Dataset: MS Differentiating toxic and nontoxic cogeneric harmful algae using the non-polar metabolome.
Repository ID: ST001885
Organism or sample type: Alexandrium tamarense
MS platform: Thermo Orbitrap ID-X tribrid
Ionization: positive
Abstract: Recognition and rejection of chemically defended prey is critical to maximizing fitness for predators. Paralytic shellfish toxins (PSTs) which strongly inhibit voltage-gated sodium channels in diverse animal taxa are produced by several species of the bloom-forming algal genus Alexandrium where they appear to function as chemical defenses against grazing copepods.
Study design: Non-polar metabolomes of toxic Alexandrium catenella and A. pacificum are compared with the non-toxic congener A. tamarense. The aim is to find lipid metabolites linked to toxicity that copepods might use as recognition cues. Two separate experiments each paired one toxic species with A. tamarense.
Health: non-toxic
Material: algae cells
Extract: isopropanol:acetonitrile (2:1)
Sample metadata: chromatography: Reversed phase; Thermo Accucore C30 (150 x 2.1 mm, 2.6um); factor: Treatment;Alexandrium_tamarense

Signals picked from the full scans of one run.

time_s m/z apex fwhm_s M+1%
126 561.397 5.8e5 3 -
126 578.437 5.1e5 2 57
126 589.319 4.7e5 3 -
126 319.334 3.9e5 11 65
126 517.371 1.1e6 3 26
126 413.287 1.1e6 3 -
126 532.384 9.2e5 3 -
126 616.406 8.9e5 6 32
126 1298.395 7.0e5 3 115
126 373.253 6.5e5 4 -
126 682.215 6.2e5 3 49
126 1281.367 5.0e5 3 90
126 659.199 4.8e5 3 56
126 478.410 4.1e5 3 -
126 584.473 4.1e5 4 -
127 473.345 1.8e6 3 21
127 702.479 1.4e6 3 40
127 640.180 1.1e6 3 -
127 604.406 8.3e5 3 -
127 663.170 7.1e5 4 58
127 820.557 5.9e5 4 56
127 433.274 5.6e5 3 38
127 623.177 5.2e5 3 -
127 540.447 5.2e5 4 41
127 792.526 4.9e5 4 -
127 752.495 4.6e5 4 -
127 503.799 4.3e5 3 -
127 451.363 4.2e5 2 -
127 686.246 3.9e5 3 48
127 626.426 3.3e6 3 42
127 429.319 2.6e6 3 23
127 496.421 1.3e6 3 25
127 600.411 8.3e5 6 39
127 399.377 7.1e5 3 -
127 1219.783 5.7e5 3 77
127 616.442 5.4e5 6 -
127 848.480 4.1e5 6 -
128 452.395 2.0e6 3 20
128 407.337 1.5e6 3 24
128 774.515 1.4e6 3 47
128 701.282 6.5e5 3 58
128 632.395 6.4e5 3 54
128 966.694 6.0e5 3 58
128 336.326 5.9e5 4 -
128 415.389 5.7e5 2 -
128 886.568 4.7e5 4 63
128 900.583 4.6e5 3 78
128 392.337 4.0e5 2 -
128 363.311 4.2e6 3 21
128 408.368 2.7e6 3 23
128 385.292 1.8e6 3 17
128 618.380 1.7e6 2 38
128 473.779 1.3e6 3 44
128 548.301 1.3e6 3 43
128 531.274 1.1e6 3 34
128 364.306 1.1e6 3 20
128 576.332 1.1e6 3 39
128 696.447 1.0e6 5 43
128 922.667 7.8e5 4 70
128 696.468 7.5e5 4 46
128 719.469 7.3e5 2 -
128 652.442 6.8e5 4 48
128 450.415 5.5e5 2 -
128 1196.882 5.1e5 3 44
128 607.458 4.5e5 3 50
128 486.787 4.2e5 3 -
128 487.786 4.0e5 3 51
129 596.416 2.0e6 3 -
129 364.342 1.8e6 3 21
129 474.778 1.4e6 4 55
129 878.641 1.2e6 3 49
129 523.795 1.0e6 3 76
129 524.794 9.7e5 4 78
129 590.351 8.6e5 3 46
129 678.458 5.5e5 4 -
129 420.311 5.3e5 5 -
129 341.266 4.8e5 3 -
129 367.263 4.6e5 3 -
129 664.361 4.6e5 4 -
130 319.284 3.9e6 3 20
130 336.311 2.7e6 3 22
130 530.803 2.3e6 4 73
130 481.786 2.3e6 3 68
130 866.530 1.1e6 6 54
130 870.573 9.0e5 3 48
130 544.385 8.1e5 3 -
130 852.478 7.3e5 3 43
130 978.542 6.5e5 7 -
130 1278.745 4.1e6 3 81
130 480.787 2.8e6 3 49
130 531.802 2.2e6 3 76
130 755.521 2.2e6 3 44
130 834.615 2.1e6 3 50
130 630.379 1.6e6 3 44
130 778.489 1.2e6 3 53
130 692.473 1.1e6 3 28
130 535.321 1.1e6 3 47
130 1283.701 1.1e6 3 60
130 595.342 6.3e5 3 -
130 758.520 5.7e5 3 56
130 690.437 5.2e5 4 46
130 275.258 5.0e5 3 -
130 642.479 4.5e5 4 -
130 636.479 4.0e5 4 -
131 538.810 4.2e6 3 69
131 732.484 4.0e6 3 46
131 790.589 3.9e6 3 32
131 642.458 2.6e6 3 54
131 352.321 2.2e6 3 20
131 792.505 1.5e6 3 37
131 818.505 1.3e6 5 40
131 312.363 1.2e6 3 15
131 675.401 1.1e6 3 -
131 859.449 1.1e6 3 39
131 880.509 1.0e6 3 53
131 882.525 9.7e5 3 43
131 1220.767 8.4e5 3 102
131 1284.687 8.3e5 2 73
131 628.442 8.3e5 3 59
131 707.492 8.0e5 2 -
131 836.552 8.0e5 9 -
131 1254.923 6.4e5 2 -
131 960.532 6.2e5 4 -
131 634.453 6.2e5 5 38
131 598.453 5.7e5 3 -
131 704.452 5.7e5 4 -
131 1312.719 5.5e5 3 52
131 173.449 5.1e5 4 -
131 857.493 5.0e5 4 32
131 710.395 4.8e5 3 -
131 1237.793 4.5e5 3 115
131 850.495 4.4e5 4 -
131 596.345 4.2e5 2 -
131 656.473 4.1e5 3 -
131 818.542 1.6e6 9 52
131 918.573 1.5e6 9 -
131 353.389 1.4e6 4 36
131 546.400 1.2e6 3 -
131 510.364 8.6e5 4 37
131 968.555 8.6e5 7 55
131 966.569 8.0e5 6 -
131 1242.749 6.3e5 3 106
131 823.460 5.9e5 8 -
131 751.518 5.4e5 3 -
131 698.484 5.4e5 5 -
131 504.390 5.2e5 3 -
131 670.453 5.0e5 3 -
131 644.437 5.0e5 2 -
131 659.287 3.9e5 2 -
132 656.452 2.4e6 3 44
132 788.531 1.1e6 4 61
132 674.463 6.7e5 3 -
132 530.405 6.1e5 3 -
132 663.466 6.1e5 3 -
132 554.426 6.0e5 3 -
132 420.332 5.9e5 3 -
132 880.594 9.0e5 4 45
132 968.506 6.0e5 3 -
132 523.374 5.7e5 3 -
132 369.348 5.2e5 4 -
132 623.178 4.7e5 4 -
132 728.425 4.1e5 2 -
133 919.576 9.0e5 8 -
133 985.513 7.9e5 4 51
133 742.510 7.3e5 3 46
133 433.274 6.9e5 3 -
133 878.563 6.7e5 12 57
133 640.204 6.4e5 3 62
133 619.439 6.4e5 4 -
133 889.612 6.0e5 3 53
133 601.425 4.6e5 5 -
133 576.426 4.0e5 2 -
133 369.384 2.8e6 3 21
133 965.566 2.4e6 9 -
133 615.405 1.4e6 7 -
133 820.557 1.4e6 7 51
133 862.568 9.4e5 9 62
133 804.562 7.9e5 4 -
133 355.368 7.2e5 3 -
133 348.203 6.6e5 3 -
133 844.557 6.3e5 4 74
133 665.500 4.4e5 3 108
133 932.588 4.3e5 9 -
133 912.568 4.1e5 6 51
133 832.557 3.9e5 12 -
134 430.389 2.7e6 3 24
134 666.458 2.4e6 3 43
134 969.518 1.2e6 5 57
134 788.567 1.1e6 3 49
134 822.467 9.8e5 4 55
134 936.583 7.9e5 8 65
134 575.413 7.5e5 3 -
134 805.445 5.3e5 3 -
134 928.563 5.2e5 6 51
134 554.463 4.5e5 3 -
134 855.594 4.3e5 3 -
134 864.514 4.2e5 4 -
134 794.503 2.3e6 3 36
134 914.599 1.2e6 4 60
134 531.387 1.1e6 3 30
134 736.500 8.8e5 3 48
134 896.625 7.2e5 4 53
134 980.709 6.8e5 3 43
134 344.316 5.8e5 3 -
134 894.573 5.6e5 4 82
134 844.521 4.8e5 4 -
135 680.473 4.2e6 3 38
135 868.557 3.2e6 3 47
135 582.207 2.5e6 3 28
135 487.361 2.2e6 3 25
135 694.489 1.2e6 3 44
135 882.573 1.0e6 3 64
135 736.479 9.7e5 4 51
135 821.445 9.5e5 6 44
135 936.683 8.7e5 3 52
135 510.436 6.9e5 3 -
135 477.358 5.8e5 2 -
135 694.521 5.4e5 3 61
135 713.481 5.1e5 2 -
135 848.587 4.7e5 4 -
135 866.599 4.0e5 7 -
136 816.490 3.3e6 5 53
136 371.101 3.1e6 3 30
136 798.479 3.0e6 3 58
136 803.435 2.7e6 3 53
136 443.334 2.5e6 3 24
136 898.604 1.8e6 3 -
136 892.657 1.6e6 3 42
136 421.352 1.0e6 3 20
136 466.410 1.0e6 3 28
136 770.542 9.6e5 3 45
136 537.149 8.6e5 3 -
136 765.458 8.2e5 5 54
136 848.631 2.0e6 3 42
136 802.547 2.0e6 10 52
136 892.555 1.7e6 5 62
136 676.500 8.1e5 3 -
136 818.520 6.8e5 3 54
136 718.489 5.9e5 3 37
136 781.452 4.7e5 4 43
136 669.454 4.2e5 3 83
137 377.326 3.0e6 3 29
137 381.420 1.5e6 3 26
137 636.447 1.4e6 3 41
137 422.384 1.2e6 3 -
137 399.308 1.1e6 4 -
137 998.524 5.1e5 8 -
137 901.564 4.7e5 8 -
137 800.531 4.2e5 7 -
137 568.442 4.1e5 3 -
137 804.605 3.1e6 3 44
137 783.552 2.0e6 3 54
137 682.489 1.3e6 4 45
137 786.537 1.2e6 3 44
137 786.552 9.6e5 3 -
137 625.428 8.7e5 3 82
137 932.573 8.3e5 7 66
137 647.441 7.0e5 3 78
137 732.505 5.6e5 4 -
137 832.536 5.4e5 4 83
137 370.332 5.1e5 3 -
137 862.604 4.2e5 3 -
137 464.431 3.9e5 3 -
138 818.505 4.1e6 4 56
138 333.300 3.7e6 3 20
138 350.327 3.2e6 3 21
138 848.588 1.9e6 3 -
138 487.795 1.7e6 3 54
138 488.794 1.7e6 3 56
138 378.358 1.3e6 3 25
138 603.415 8.4e5 4 67
138 289.216 5.9e5 3 -
138 710.484 5.2e5 5 38
138 605.420 4.8e5 5 63
138 765.534 4.7e5 3 -
138 912.583 4.5e5 11 42
138 784.500 4.0e5 5 55
138 494.803 2.7e6 3 61
138 1008.589 1.6e6 5 62
138 860.588 1.1e6 12 -
138 767.473 1.1e6 4 37
138 602.427 6.7e5 4 31
138 783.468 6.4e5 3 -
139 802.510 2.9e6 5 56
139 495.802 2.5e6 3 52
139 784.468 1.5e6 3 42
139 823.461 1.2e6 5 46
139 714.390 1.2e6 3 44
139 990.579 1.0e6 4 74
139 790.547 1.0e6 3 69
139 581.401 1.0e6 4 43
139 289.274 8.6e5 3 -
139 559.388 7.2e5 4 81
139 355.282 7.2e5 3 -
139 940.570 7.1e5 4 -
139 900.561 6.9e5 8 -
139 742.421 6.7e5 3 45
139 677.481 6.6e5 3 -
139 506.849 5.8e5 5 33
139 697.363 5.1e5 2 -
139 794.518 4.9e5 2 -
139 427.303 2.9e6 3 19
139 540.387 2.1e6 3 35
139 992.594 1.5e6 9 57
139 620.392 1.4e6 3 37
139 387.311 1.0e6 3 -
139 422.348 9.3e5 3 -
139 599.410 8.4e5 8 -
139 852.562 4.8e5 4 -
139 995.534 4.1e5 3 -
140 882.524 3.8e6 6 58
140 838.546 3.2e6 3 55
140 807.466 2.6e6 5 50
140 908.625 1.3e6 3 66
140 872.588 1.1e6 2 80
140 633.455 1.0e6 3 40
140 537.375 7.0e5 3 55
140 942.630 6.8e5 7 70
140 354.337 6.0e5 7 -
140 890.599 5.4e5 3 -
140 515.362 5.2e5 3 -
140 834.552 4.1e5 6 -
141 629.347 3.0e6 3 42
141 804.562 2.4e6 4 -
141 589.429 1.7e6 2 28
141 734.463 1.0e6 3 66
141 734.521 9.0e5 3 -
141 790.525 7.9e5 2 46
141 878.599 6.9e5 12 61
141 861.591 5.5e5 7 -
141 922.604 5.0e5 6 -
141 994.725 4.5e5 3 51
141 864.620 4.3e5 3 58
141 997.550 3.9e5 8 -
141 706.489 1.9e6 4 53
141 728.510 1.1e6 3 54
141 776.531 1.0e6 3 36
141 400.426 9.4e5 3 -
141 968.665 5.1e5 5 54
141 335.303 3.9e5 5 -
142 431.384 1.0e6 6 -
142 950.699 7.8e5 3 44
142 938.635 5.2e5 6 57
142 414.442 4.8e5 3 -
142 720.505 2.3e6 4 42
142 966.703 1.6e6 3 59
142 545.402 1.6e6 5 34
142 776.510 1.2e6 4 56
142 906.672 1.2e6 2 50
142 980.719 8.1e5 2 51
142 880.612 7.4e5 4 61
142 836.586 7.2e5 2 37
142 524.452 6.2e5 3 -
143 748.407 1.7e6 4 30
143 668.473 1.4e6 3 27
143 862.646 1.4e6 3 56
143 831.466 8.7e5 4 51
143 880.578 5.8e5 21 64
143 807.556 4.7e5 2 -
143 924.620 3.3e6 4 53
143 818.620 1.6e6 3 42
143 435.368 7.5e5 3 -
143 748.535 6.2e5 4 55
143 928.614 6.0e5 4 69
144 501.376 3.8e6 4 34
144 864.583 2.3e6 10 54
144 340.394 1.3e6 3 30
144 962.547 1.0e6 3 -
144 883.626 9.8e5 3 45
144 823.576 9.0e5 3 -
144 882.550 7.9e5 3 54
144 800.516 7.5e5 3 47
144 826.510 6.8e5 4 76
144 173.448 6.0e5 6 -
144 903.596 5.7e5 3 -
144 845.486 5.3e5 2 -
144 357.281 4.4e5 3 -
144 867.602 4.2e5 3 -
144 654.332 4.0e5 2 -
144 815.527 3.9e6 3 43
144 848.588 3.5e6 9 51
144 708.543 3.4e6 3 -
144 713.511 3.0e6 4 51
144 802.510 2.3e6 4 -
144 774.594 2.1e6 3 47
144 703.588 2.1e6 3 -
144 374.307 1.7e6 4 26
144 779.549 1.4e6 3 58
144 722.520 1.3e6 3 40
144 683.543 1.2e6 3 44
144 712.515 1.1e6 4 -
144 829.477 1.1e6 4 68
144 676.478 1.0e6 4 -
144 844.521 9.3e5 6 -
144 884.565 7.9e5 7 -
144 792.562 7.5e5 8 77
144 820.482 7.3e5 4 -
144 836.471 6.5e5 6 57
144 798.537 6.4e5 4 -
144 1360.070 6.0e5 3 85
